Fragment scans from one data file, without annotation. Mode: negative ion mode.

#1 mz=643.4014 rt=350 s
m/z 202.079:6% 324.213:4% 341.219:7% 342.222:13% 343.224:11% 344.227:7% 470.343:4% 471.346:5% 472.348:7% 595.390:12% 596.394:15% 597.396:100%

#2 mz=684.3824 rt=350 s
m/z 594.387:15% 595.390:6% 630.364:7% 631.368:2% 632.362:2% 640.393:100% 641.396:36% 642.399:8% 657.383:53% 658.386:19% 659.389:4%

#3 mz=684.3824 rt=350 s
m/z 88.988:100% 202.079:7% 327.203:3% 594.387:29% 595.390:2% 684.384:15%

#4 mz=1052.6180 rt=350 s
m/z 202.079:3% 295.207:3% 320.234:2% 327.203:6% 337.218:3% 339.196:13% 353.213:2% 381.207:100% 382.211:5% 413.233:95% 414.237:4% 469.340:4% 594.388:81% 595.390:5% 1052.620:2%

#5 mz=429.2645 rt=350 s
m/z 202.079:4% 429.266:100%

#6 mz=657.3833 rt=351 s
m/z 73.043:5% 156.994:1% 202.079:29% 203.082:3% 327.203:2% 385.930:1% 469.336:1% 594.387:20% 595.390:1% 657.383:100%

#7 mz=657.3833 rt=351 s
m/z 73.044:5% 202.079:2% 323.209:1% 341.219:5% 469.340:3% 594.388:16% 595.390:1% 657.383:100%

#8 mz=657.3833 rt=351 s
m/z 73.043:5% 202.079:16% 203.082:2% 327.203:1% 341.222:2% 594.387:13% 595.388:1% 657.383:100%

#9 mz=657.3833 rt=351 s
m/z 202.079:16% 341.219:10% 342.222:17% 343.224:14% 609.406:13% 610.408:16% 611.411:100% 657.382:39%

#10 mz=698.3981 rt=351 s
m/z 103.004:100% 594.387:14%

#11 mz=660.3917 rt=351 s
m/z 152.996:10% 171.006:8% 202.079:10% 597.395:13% 660.391:100%

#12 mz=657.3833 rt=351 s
m/z 73.043:5% 202.079:7% 203.082:1% 323.210:1% 341.219:4% 469.339:3% 594.388:15% 595.391:1% 657.383:100%
